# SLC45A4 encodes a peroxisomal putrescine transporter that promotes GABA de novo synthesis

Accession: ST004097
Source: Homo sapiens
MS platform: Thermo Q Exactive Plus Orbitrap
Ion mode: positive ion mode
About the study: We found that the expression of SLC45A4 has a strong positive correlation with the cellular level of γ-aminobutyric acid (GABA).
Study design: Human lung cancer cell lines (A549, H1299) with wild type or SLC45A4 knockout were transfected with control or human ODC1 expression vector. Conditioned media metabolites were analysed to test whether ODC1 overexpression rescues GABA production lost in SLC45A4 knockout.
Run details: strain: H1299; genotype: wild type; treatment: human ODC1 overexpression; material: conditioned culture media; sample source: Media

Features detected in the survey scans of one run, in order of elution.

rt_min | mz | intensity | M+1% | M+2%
16.70 | 141.091 | 4.5e4 | - | -
16.71 | 133.086 | 1.9e5 | - | -
16.71 | 96.045 | 1.2e5 | - | -
16.71 | 155.107 | 6.5e4 | - | -
16.71 | 503.330 | 5.0e4 | - | -
16.73 | 175.119 | 4.6e4 | - | -
16.73 | 146.981 | 2.6e5 | - | -
16.74 | 134.056 | 4.3e4 | - | -
16.74 | 238.092 | 4.9e4 | - | -
16.74 | 126.055 | 4.4e4 | - | -
16.75 | 152.100 | 1.9e5 | - | -
16.75 | 200.005 | 4.9e4 | - | -
16.75 | 173.080 | 4.9e4 | - | -
16.77 | 201.124 | 4.9e4 | - | -
16.77 | 186.149 | 4.7e4 | - | -
16.77 | 437.793 | 4.7e4 | - | -
16.77 | 415.780 | 4.6e4 | - | -
16.77 | 219.134 | 2.3e5 | - | -
16.77 | 244.191 | 1.9e5 | - | -
16.77 | 267.180 | 1.3e5 | - | -
16.77 | 193.107 | 1.2e5 | - | -
16.77 | 184.118 | 1.0e5 | - | -
16.77 | 211.096 | 7.2e4 | - | -
16.77 | 184.133 | 6.9e4 | - | -
16.77 | 280.175 | 5.8e4 | - | -
16.77 | 198.185 | 4.5e4 | - | -
16.77 | 173.129 | 4.4e4 | - | -
16.78 | 209.129 | 9.5e4 | - | -
16.78 | 177.112 | 8.6e4 | - | -
16.78 | 451.289 | 6.4e4 | - | -
16.78 | 256.264 | 5.3e4 | - | -
16.78 | 392.265 | 4.6e4 | - | -
16.78 | 123.117 | 4.5e4 | - | -
16.78 | 473.301 | 4.5e4 | - | -
16.78 | 272.259 | 4.5e4 | - | -
16.78 | 194.139 | 4.4e4 | - | -
16.78 | 261.131 | 5.1e4 | - | -
16.78 | 446.260 | 4.6e4 | - | -
16.79 | 149.081 | 1.1e5 | - | -
16.79 | 158.081 | 6.2e4 | - | -
16.79 | 266.160 | 4.8e4 | - | -
16.79 | 169.123 | 4.7e4 | - | -
16.79 | 216.160 | 4.6e4 | - | -
16.79 | 179.118 | 4.5e4 | - | -
16.80 | 139.076 | 4.6e4 | - | -
16.80 | 407.263 | 5.4e4 | - | -
16.81 | 119.086 | 8.0e4 | - | -
16.81 | 211.096 | 7.6e4 | - | -
16.81 | 400.254 | 4.8e4 | - | -
16.81 | 150.092 | 4.4e4 | - | -
16.82 | 147.065 | 6.4e4 | - | -
16.84 | 240.108 | 4.5e4 | - | -
16.84 | 182.082 | 4.4e4 | - | -
16.85 | 246.170 | 5.4e4 | - | -
16.85 | 201.073 | 5.1e4 | - | -
16.85 | 236.149 | 4.9e4 | - | -
16.85 | 114.055 | 4.3e4 | - | -
16.85 | 216.123 | 4.6e4 | - | -
16.87 | 162.113 | 4.6e4 | - | -
16.88 | 223.154 | 1.6e5 | - | -
16.88 | 123.081 | 9.7e4 | - | -
16.88 | 429.275 | 5.8e4 | - | -
16.88 | 433.284 | 5.6e4 | - | -
16.88 | 139.087 | 4.5e4 | - | -
16.88 | 437.793 | 4.5e4 | - | -
16.89 | 159.113 | 5.4e4 | - | -
16.90 | 211.095 | 6.7e4 | - | -
16.90 | 89.060 | 2.5e5 | - | -
16.91 | 185.129 | 7.7e4 | - | -
16.91 | 184.097 | 4.8e4 | - | -
16.91 | 115.076 | 8.8e4 | - | -
16.91 | 175.119 | 5.0e4 | - | -
16.92 | 415.780 | 4.9e4 | - | -
16.92 | 255.120 | 4.4e4 | - | -
16.93 | 206.129 | 4.7e4 | - | -
16.94 | 316.197 | 2.1e5 | - | -
16.94 | 101.035 | 9.2e4 | - | -
16.94 | 216.160 | 5.3e4 | - | -
16.94 | 187.144 | 4.8e4 | - | -
16.94 | 301.141 | 4.7e4 | - | -
16.94 | 395.239 | 4.5e4 | - | -
16.94 | 225.110 | 5.5e4 | - | -
16.94 | 191.092 | 4.8e4 | - | -
16.95 | 139.012 | 5.0e4 | - | -
16.95 | 278.212 | 4.8e4 | - | -
16.95 | 105.043 | 4.5e4 | - | -
16.96 | 222.149 | 4.7e4 | - | -
16.97 | 266.160 | 4.6e4 | - | -
16.97 | 216.123 | 4.5e4 | - | -
16.98 | 125.032 | 8.4e4 | - | -
16.98 | 326.217 | 8.0e4 | - | -
16.98 | 181.134 | 5.2e4 | - | -
16.98 | 75.101 | 4.5e4 | - | -
16.98 | 182.082 | 4.5e4 | - | -
16.99 | 147.113 | 5.6e4 | - | -
16.99 | 196.133 | 5.3e4 | - | -
16.99 | 504.302 | 4.3e4 | - | -
17.00 | 416.286 | 1.1e5 | - | -
17.00 | 240.152 | 9.4e4 | - | -
17.00 | 180.160 | 4.5e4 | - | -
17.00 | 172.133 | 9.0e4 | - | -
17.00 | 141.091 | 4.5e4 | - | -
17.01 | 107.967 | 4.7e4 | - | -
17.01 | 473.302 | 4.7e4 | - | -
17.02 | 219.110 | 8.8e4 | - | -
17.02 | 241.105 | 5.8e4 | - | -
17.02 | 259.115 | 5.5e4 | - | -
17.02 | 164.930 | 1.7e5 | - | -
17.02 | 301.205 | 1.3e5 | - | -
17.02 | 636.417 | 9.5e4 | - | -
17.02 | 213.153 | 6.7e4 | - | -
17.03 | 476.307 | 1.4e5 | - | -
17.03 | 211.096 | 7.3e4 | - | -
17.03 | 94.139 | 5.6e4 | - | -
17.03 | 459.806 | 4.7e4 | - | -
17.04 | 433.284 | 5.6e4 | - | -
17.04 | 407.262 | 5.4e4 | - | -
17.04 | 95.146 | 4.8e4 | - | -
17.04 | 239.164 | 4.6e4 | - | -
17.04 | 180.087 | 4.4e4 | - | -
17.04 | 189.074 | 2.4e5 | - | -
17.04 | 592.391 | 1.1e5 | - | -
17.04 | 197.090 | 8.3e4 | - | -
17.04 | 252.189 | 5.2e4 | - | -
17.05 | 196.133 | 4.4e4 | - | -
17.06 | 78.119 | 5.4e4 | - | -
17.06 | 120.102 | 5.0e4 | - | -
17.06 | 128.107 | 4.4e4 | - | -
17.07 | 372.260 | 7.3e4 | - | -
17.08 | 227.089 | 4.9e4 | - | -
17.08 | 111.067 | 4.5e4 | - | -
17.11 | 437.793 | 6.0e4 | - | -
17.11 | 606.370 | 5.4e4 | - | -
17.11 | 241.148 | 4.7e4 | - | -
17.12 | 169.127 | 1.0e5 | - | -
17.12 | 211.096 | 7.8e4 | - | -
17.12 | 230.917 | 5.4e4 | - | -
17.12 | 240.884 | 4.7e4 | - | -
17.12 | 415.278 | 1.3e5 | 39 | -
17.12 | 459.304 | 1.0e5 | - | -
17.12 | 210.930 | 4.9e4 | - | -
17.12 | 473.302 | 4.6e4 | - | -
17.12 | 138.030 | 4.4e4 | - | -
17.13 | 272.171 | 2.3e5 | - | -
17.13 | 178.023 | 1.8e5 | - | -
17.13 | 173.129 | 4.7e4 | - | -
17.14 | 327.201 | 5.1e4 | - | -
17.14 | 252.189 | 4.9e4 | - | -
17.14 | 266.173 | 4.9e4 | - | -
17.14 | 239.978 | 4.7e4 | - | -
17.15 | 231.084 | 5.5e4 | - | -
17.16 | 724.469 | 5.2e4 | - | -
17.16 | 247.034 | 4.5e4 | - | -
17.17 | 237.164 | 4.8e4 | - | -
17.18 | 187.144 | 5.0e4 | - | -
17.18 | 220.926 | 1.4e5 | - | -
17.18 | 504.338 | 1.2e5 | - | -
17.18 | 371.252 | 8.8e4 | - | -
17.18 | 448.276 | 4.6e4 | - | -
17.19 | 183.113 | 4.6e4 | - | -
17.21 | 132.066 | 4.4e4 | - | -
17.22 | 211.095 | 6.4e4 | - | -
17.22 | 227.089 | 5.0e4 | - | -
17.22 | 278.212 | 4.8e4 | - | -
17.24 | 281.159 | 4.5e4 | - | -
17.24 | 606.370 | 5.8e4 | - | -
17.24 | 200.005 | 4.5e4 | - | -
17.25 | 224.149 | 5.5e4 | - | -
17.27 | 158.922 | 5.5e4 | - | -
17.27 | 267.144 | 5.1e4 | - | -
17.27 | 87.067 | 4.6e4 | - | -
17.27 | 432.281 | 2.5e5 | - | -
17.27 | 197.122 | 6.7e4 | - | -
17.27 | 77.113 | 6.0e4 | - | -
17.28 | 211.096 | 6.1e4 | - | -
17.28 | 241.050 | 4.5e4 | - | -
17.29 | 459.806 | 4.6e4 | - | -
17.29 | 286.217 | 4.5e4 | - | -
17.31 | 328.212 | 4.9e4 | - | -
17.32 | 206.078 | 4.3e4 | - | -
17.32 | 680.443 | 7.8e4 | - | -
17.35 | 201.073 | 5.4e4 | - | -
17.35 | 141.066 | 4.6e4 | - | -
17.35 | 168.946 | 4.6e4 | - | -
17.37 | 241.148 | 4.6e4 | - | -
17.37 | 252.189 | 4.5e4 | - | -
17.37 | 124.097 | 7.6e4 | - | -
17.38 | 139.087 | 4.7e4 | - | -
17.40 | 503.330 | 5.1e4 | - | -
17.41 | 451.289 | 5.7e4 | - | -
17.41 | 166.052 | 5.1e4 | - | -
17.41 | 360.223 | 1.5e5 | - | -
17.41 | 520.334 | 9.0e4 | - | -
17.41 | 389.258 | 7.9e4 | - | -
17.41 | 200.989 | 6.1e4 | - | -
17.42 | 395.239 | 4.8e4 | - | -
17.42 | 196.133 | 4.5e4 | - | -
17.43 | 176.140 | 1.9e5 | - | -
17.43 | 131.086 | 1.1e5 | - | -
17.43 | 255.120 | 5.6e4 | - | -
